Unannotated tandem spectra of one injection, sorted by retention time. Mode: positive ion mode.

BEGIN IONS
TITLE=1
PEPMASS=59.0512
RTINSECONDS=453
41.041 9
42.012 13
43.020 100
43.043 2
43.994 2
44.028 4
53.004 5
59.051 6
END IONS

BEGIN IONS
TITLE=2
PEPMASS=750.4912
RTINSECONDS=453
151.071 4
203.099 7
203.113 7
205.121 11
233.080 4
247.093 12
263.234 15
280.266 14
281.254 5
298.275 19
397.160 52
425.209 9
453.220 100
454.234 6
END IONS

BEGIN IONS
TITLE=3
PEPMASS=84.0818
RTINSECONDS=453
41.041 32
41.051 8
42.037 100
43.056 12
57.938 7
68.048 6
END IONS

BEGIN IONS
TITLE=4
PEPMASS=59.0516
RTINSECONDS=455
41.040 8
42.014 14
43.021 100
44.028 4
53.007 5
59.048 6
END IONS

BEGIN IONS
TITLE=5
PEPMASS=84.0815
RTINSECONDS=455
41.043 20
41.915 2
42.037 100
43.058 17
57.937 8
END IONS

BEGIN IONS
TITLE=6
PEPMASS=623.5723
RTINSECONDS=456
81.072 8
95.087 4
109.099 6
133.102 9
149.134 4
151.149 7
155.106 4
155.141 8
156.138 13
161.130 7
175.155 5
179.141 7
179.180 11
189.172 11
245.227 24
245.241 12
259.204 6
263.238 37
263.261 7
273.264 16
280.262 100
280.284 17
281.245 7
289.253 5
291.266 44
298.274 63
307.267 17
308.267 5
308.295 83
309.293 6
324.279 11
324.298 21
325.286 18
325.300 6
326.284 10
326.307 12
END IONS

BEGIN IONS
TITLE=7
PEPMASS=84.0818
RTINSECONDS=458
41.040 12
42.037 100
43.056 17
57.936 7
END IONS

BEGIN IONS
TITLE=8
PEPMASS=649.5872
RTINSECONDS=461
107.084 3
141.123 3
149.131 4
177.056 4
307.265 35
307.279 5
307.289 3
321.258 5
324.288 100
324.327 3
325.290 19
326.294 3
346.270 20
351.155 2
353.138 5
353.228 5
END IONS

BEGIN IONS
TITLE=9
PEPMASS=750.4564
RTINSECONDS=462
183.140 3
203.112 4
205.093 5
279.230 15
291.231 4
297.243 18
346.278 9
369.132 2
380.243 4
381.132 22
427.222 3
437.193 100
END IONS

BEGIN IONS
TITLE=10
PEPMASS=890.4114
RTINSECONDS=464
203.105 5
205.077 4
324.297 3
381.137 21
437.194 100
890.423 2
END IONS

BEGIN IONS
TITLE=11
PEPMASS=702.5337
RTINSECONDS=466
45.036 3
85.100 3
89.060 8
133.085 6
227.205 2
297.243 2
384.327 18
385.325 4
385.352 5
386.334 5
401.345 7
402.355 14
402.375 4
666.594 100
666.623 15
667.605 18
685.492 27
685.616 7
702.528 99
END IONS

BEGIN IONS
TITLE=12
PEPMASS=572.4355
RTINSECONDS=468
60.084 7
81.078 4
89.058 24
133.090 34
177.111 17
237.221 7
297.250 15
311.267 22
312.260 15
321.248 23
537.358 20
555.443 100
END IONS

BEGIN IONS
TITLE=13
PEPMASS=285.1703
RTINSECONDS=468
69.070 2
75.025 4
83.085 4
95.083 2
104.979 22
105.077 3
118.996 28
121.012 100
137.009 7
147.112 3
203.090 11
END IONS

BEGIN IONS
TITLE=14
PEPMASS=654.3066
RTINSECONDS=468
91.054 10
107.049 15
121.064 2
133.063 7
145.061 31
159.086 5
163.075 48
177.090 37
189.094 11
307.277 11
324.289 24
324.304 33
325.285 19
342.342 11
346.269 90
346.289 8
375.248 16
654.300 100
END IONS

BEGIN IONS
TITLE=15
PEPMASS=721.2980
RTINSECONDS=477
385.271 5
395.193 5
445.122 6
653.220 2
665.245 27
668.608 5
721.302 100
END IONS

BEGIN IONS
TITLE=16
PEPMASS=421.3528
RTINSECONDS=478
43.059 24
45.037 25
45.044 6
57.072 10
71.087 62
85.103 38
89.063 100
107.082 10
133.066 32
133.091 69
220.105 14
386.345 36
END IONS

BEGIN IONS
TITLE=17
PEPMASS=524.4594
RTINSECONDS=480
60.084 2
81.072 3
93.070 10
107.084 16
121.103 15
123.117 13
151.151 15
195.038 13
228.231 100
233.229 44
236.148 23
237.232 14
261.225 56
279.233 40
297.233 10
297.249 21
END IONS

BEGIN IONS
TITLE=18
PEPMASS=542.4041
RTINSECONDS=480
69.072 4
93.072 6
109.101 2
228.228 33
228.239 13
229.236 10
287.254 7
353.267 8
507.370 100
END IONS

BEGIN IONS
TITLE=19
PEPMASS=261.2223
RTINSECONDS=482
41.045 6
55.056 14
57.072 2
67.055 47
69.070 8
77.038 61
79.055 65
81.070 54
83.089 11
91.054 71
93.069 100
95.087 56
104.064 10
105.067 33
107.086 53
109.097 16
111.082 10
117.070 27
119.087 29
121.103 50
123.081 3
131.084 36
133.103 11
135.117 25
145.102 24
147.114 11
149.109 11
149.133 40
155.088 15
159.114 27
161.131 28
163.151 16
173.136 47
243.217 19
END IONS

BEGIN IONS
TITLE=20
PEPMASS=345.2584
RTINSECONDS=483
41.044 10
57.072 46
83.053 2
100.077 47
107.088 7
155.071 9
156.139 100
173.078 9
345.263 13
END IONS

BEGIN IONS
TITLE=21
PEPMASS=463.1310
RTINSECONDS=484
73.048 6
149.045 11
207.031 48
223.064 50
225.042 12
248.993 4
265.018 22
266.992 12
267.004 4
281.051 100
297.083 12
299.070 5
341.015 9
355.068 21
355.081 4
371.089 5
END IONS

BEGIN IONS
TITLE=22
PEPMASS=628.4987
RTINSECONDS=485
89.057 54
133.087 82
177.109 27
207.029 87
281.054 23
285.274 11
397.225 54
415.230 55
524.376 31
611.461 100
END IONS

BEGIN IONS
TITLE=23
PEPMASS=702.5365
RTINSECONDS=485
89.060 7
105.071 3
131.084 6
133.086 9
159.115 3
177.109 6
187.153 5
217.155 3
311.251 3
315.289 3
334.205 4
337.290 4
374.200 3
384.325 38
385.326 21
386.349 13
390.277 4
401.354 25
402.357 39
403.373 3
405.206 4
415.249 3
425.197 3
425.313 20
425.337 9
503.305 11
666.606 100
667.449 3
667.478 3
667.611 21
684.598 17
685.478 5
685.526 5
685.606 9
685.652 5
702.531 49
END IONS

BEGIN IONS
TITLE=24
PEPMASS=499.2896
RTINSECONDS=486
57.073 4
81.069 3
85.065 22
109.031 24
127.036 8
133.094 5
139.058 5
181.083 11
211.095 100
295.154 31
413.197 12
445.394 4
END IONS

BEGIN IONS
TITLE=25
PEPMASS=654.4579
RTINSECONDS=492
60.079 1
105.069 1
107.049 1
121.065 1
132.100 1
143.068 1
145.062 4
147.083 3
149.131 1
163.071 1
163.077 5
163.113 1
181.126 8
189.092 6
199.135 28
376.316 7
379.258 4
383.325 5
397.256 18
595.414 13
601.439 1
619.449 2
654.450 100
END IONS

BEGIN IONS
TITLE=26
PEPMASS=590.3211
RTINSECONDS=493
95.093 2
129.055 3
133.089 4
155.007 3
155.073 2
173.076 7
173.134 4
183.101 7
275.264 3
278.243 7
291.234 3
313.274 100
334.240 3
359.212 4
373.186 10
478.332 4
537.286 9
572.447 4
573.299 21
573.409 14
END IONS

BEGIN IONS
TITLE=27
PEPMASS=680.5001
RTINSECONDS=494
80.050 6
81.072 3
195.128 13
277.216 5
351.247 9
352.239 21
352.258 48
391.354 19
427.256 30
427.309 20
427.327 7
427.344 20
513.354 29
627.435 32
627.455 24
627.511 24
680.499 100
END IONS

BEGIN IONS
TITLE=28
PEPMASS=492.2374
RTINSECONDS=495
91.055 5
93.070 3
105.071 17
107.050 17
117.070 2
121.062 6
128.064 4
131.045 5
131.086 2
133.064 33
145.065 13
147.082 12
159.078 16
159.083 3
163.075 53
171.083 11
175.076 3
177.105 2
189.084 12
193.104 3
201.095 9
207.096 2
207.112 3
213.085 2
223.119 5
235.078 2
239.091 4
246.098 3
249.093 3
251.106 12
295.131 8
307.136 10
325.143 21
457.181 9
475.220 3
492.232 100
END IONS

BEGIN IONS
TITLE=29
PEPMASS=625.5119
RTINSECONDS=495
83.089 6
95.085 16
135.121 8
161.132 8
163.150 8
166.157 9
184.137 9
263.244 24
280.269 25
296.260 21
451.193 11
451.232 60
465.226 43
466.229 7
466.250 7
477.267 15
479.231 18
493.254 33
493.273 11
494.238 26
501.205 19
503.251 22
509.216 39
521.252 36
522.255 30
523.244 30
538.251 100
538.294 23
547.240 8
565.248 81
566.248 36
581.268 18
581.284 20
590.424 16
607.244 27
607.261 16
END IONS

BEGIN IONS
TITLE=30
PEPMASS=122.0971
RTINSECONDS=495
41.039 5
41.047 1
42.042 2
43.056 3
44.062 1
51.023 4
53.040 6
65.041 4
66.048 6
67.039 2
67.055 3
77.038 41
78.032 5
78.045 2
79.054 46
80.049 7
81.069 5
81.074 3
92.048 8
93.068 2
94.065 3
106.064 42
107.072 28
120.079 10
122.095 100
END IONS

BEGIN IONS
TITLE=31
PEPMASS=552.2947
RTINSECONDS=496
79.053 2
80.052 14
89.057 8
91.056 3
105.072 22
107.050 44
117.096 6
121.064 21
133.066 58
135.081 3
145.064 32
147.080 24
161.090 10
163.077 100
177.090 25
189.088 11
193.086 15
219.207 4
221.092 16
250.105 13
253.128 8
254.249 30
279.135 9
281.116 18
325.144 26
534.297 6
552.301 38
END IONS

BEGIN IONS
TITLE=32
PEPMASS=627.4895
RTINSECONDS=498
302.233 39
347.250 5
348.240 100
348.288 33
END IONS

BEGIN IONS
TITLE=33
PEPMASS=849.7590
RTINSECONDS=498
290.336 5
291.245 36
291.748 3
300.246 5
300.264 7
302.249 5
430.873 88
431.374 37
440.377 3
570.427 6
570.499 100
570.986 10
571.008 32
END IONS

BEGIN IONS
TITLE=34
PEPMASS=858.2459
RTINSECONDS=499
152.123 4
160.109 5
299.238 80
299.738 46
300.248 19
318.212 9
438.862 100
439.361 65
439.866 11
578.477 19
578.500 26
578.988 55
579.029 9
579.496 29
END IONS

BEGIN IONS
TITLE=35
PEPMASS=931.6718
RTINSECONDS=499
245.235 3
280.259 12
299.242 42
299.736 39
336.183 100
337.186 21
371.162 23
372.155 58
372.177 10
373.136 10
373.164 30
399.186 3
438.861 42
559.541 4
651.431 4
652.415 51
931.663 48
END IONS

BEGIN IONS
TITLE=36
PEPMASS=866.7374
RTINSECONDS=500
110.111 2
126.096 3
135.121 3
137.107 3
163.149 4
166.122 2
198.044 3
207.101 6
224.068 3
262.220 6
262.236 7
263.165 7
279.253 7
280.264 17
307.121 4
307.219 7
307.730 6
336.172 3
336.184 11
336.203 5
337.190 100
338.200 10
446.847 10
447.837 9
447.855 49
448.349 17
481.293 33
519.351 4
587.483 46
587.530 4
587.977 14
588.480 6
615.460 3
727.099 12
727.628 6
849.509 5
END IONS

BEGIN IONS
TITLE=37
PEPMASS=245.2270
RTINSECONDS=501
41.041 4
41.047 6
55.056 5
67.055 29
69.070 10
77.040 20
79.054 41
81.070 30
83.087 5
91.054 100
93.069 42
95.085 33
97.107 8
103.054 7
104.067 5
105.071 62
107.083 23
109.100 13
117.070 5
119.087 41
121.093 3
121.102 24
123.117 5
129.065 3
131.088 13
133.101 32
135.116 11
145.101 7
147.116 33
149.135 21
161.134 23
163.146 12
175.148 13
189.170 17
203.182 4
245.223 57
END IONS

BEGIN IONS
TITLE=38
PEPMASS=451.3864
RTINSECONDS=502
108.050 3
109.103 9
133.067 25
134.066 3
148.088 7
155.106 43
156.149 4
172.107 8
172.131 34
291.247 100
300.220 5
302.240 15
350.175 5
430.883 12
END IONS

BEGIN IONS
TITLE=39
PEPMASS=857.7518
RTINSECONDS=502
299.237 100
299.741 22
438.863 95
439.363 17
578.495 32
578.992 24
718.110 12
END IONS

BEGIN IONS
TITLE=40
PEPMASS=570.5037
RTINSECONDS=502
45.039 4
57.071 4
69.076 4
89.060 15
91.058 4
133.086 23
181.087 4
227.239 9
242.249 92
243.195 10
291.250 100
291.749 40
300.256 15
302.234 28
309.260 11
315.307 5
327.198 11
361.187 6
430.818 6
430.877 66
431.381 11
553.437 36
570.501 70
END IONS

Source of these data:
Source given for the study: unidentified soil organisms
Instrument: TripleTOF 5600
Method: positive mode, TripleTOF 5600
Material: soil
Project: Nitrogen deposition soil samples
Tags: untargeted soil metabolomics
Accession: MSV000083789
